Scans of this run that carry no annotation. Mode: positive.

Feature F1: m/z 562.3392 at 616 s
# ++++, > 50 %
559.378
# +++, 20–50 %
559.512 560.390 562.333
# ++, 5–20 %
209.779 282.284 310.312 391.097 515.309 560.520
# +, ≤ 5 %
128.068 151.149 157.122 183.056 184.068 201.974 265.165 284.263 311.326 327.879 384.279 403.269 407.289 434.052 479.343 517.311 536.853 559.569

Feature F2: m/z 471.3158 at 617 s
# ++++, > 50 %
200.955 224.791 304.980 305.177 324.173 401.217 428.982 429.320 469.240 469.299 469.341 469.385
# +++, 20–50 %
469.267

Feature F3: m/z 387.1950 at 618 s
# ++++, > 50 %
387.196
# +++, 20–50 %
385.261
# ++, 5–20 %
341.186 355.042 372.227 385.689
# +, ≤ 5 %
318.997 342.999 384.983

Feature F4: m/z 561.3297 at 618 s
# ++++, > 50 %
559.384 561.328
# ++, 5–20 %
124.086 228.996 282.280 515.313 559.523
# +, ≤ 5 %
125.080 216.918 223.092 234.179 282.211 310.315 311.308 363.286 400.236 420.235 447.231 457.334 462.422 479.324 503.273 515.507 516.319 531.083 536.853 558.424 558.776

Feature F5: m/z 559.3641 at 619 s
# ++++, > 50 %
87.041 124.087 485.314 515.330 543.439 557.405
# +++, 20–50 %
125.080 222.971 226.123 243.998 266.193 285.216 298.221 340.152 384.344 411.224 415.253 421.228 437.165 479.278 513.396 515.265 516.328 544.402 556.324 556.436

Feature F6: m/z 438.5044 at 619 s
# ++++, > 50 %
98.982
# +++, 20–50 %
438.504
# ++, 5–20 %
117.000 191.183 198.057 268.181 319.155 351.212 368.979 434.808 436.361

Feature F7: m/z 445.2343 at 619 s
# ++++, > 50 %
445.240
# ++, 5–20 %
443.304 443.330
# +, ≤ 5 %
92.048 175.136 200.077 217.083 217.116 259.138 276.089 341.206 359.022 371.162 381.307 388.028 399.017 399.253 400.237 403.216

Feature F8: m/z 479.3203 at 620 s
# ++++, > 50 %
479.321
# +++, 20–50 %
98.988
# ++, 5–20 %
124.940 125.135 133.980 221.109 222.140 267.150 286.993 311.139 319.197 369.063 381.324 390.110 419.249 421.019 476.305 477.452
# +, ≤ 5 %
151.070 167.070 205.043 227.198 263.227 267.176 344.690 361.164 476.259 477.314

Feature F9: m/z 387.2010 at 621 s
# ++++, > 50 %
387.200
# +++, 20–50 %
385.258
# ++, 5–20 %
228.739 341.191 384.295 385.287
# +, ≤ 5 %
119.082 131.130 221.129 222.976 229.088 261.152 271.110 342.209

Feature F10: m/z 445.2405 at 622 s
# ++++, > 50 %
445.243
# ++, 5–20 %
277.030 341.199 399.221 400.242 443.245 443.303
# +, ≤ 5 %
227.203 253.903 273.169 359.022 371.224 380.964 417.227 442.301

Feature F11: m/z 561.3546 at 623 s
# ++++, > 50 %
559.377 559.513
# ++, 5–20 %
124.087 171.144 296.212 310.309 515.321 558.389 559.287
# +, ≤ 5 %
90.976 103.036 133.087 226.950 281.292 311.171 323.084 437.190 457.261 473.267 474.282 479.275 491.406 505.095 515.229 522.387 522.992 537.734 559.724

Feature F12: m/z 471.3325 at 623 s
# ++++, > 50 %
471.330
# ++, 5–20 %
336.984
# +, ≤ 5 %
107.088 220.144 310.961 349.065 430.991 454.270 469.196 469.364 469.395

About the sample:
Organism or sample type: Homo sapiens
MS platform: maXis
Study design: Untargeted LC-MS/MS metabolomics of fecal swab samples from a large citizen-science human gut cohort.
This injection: clinical group: healthy; material: feces; extract: 90% ethanol, resuspended in 50% methanol
Dataset: AmericanGut3K dataset
Keywords: Fecal
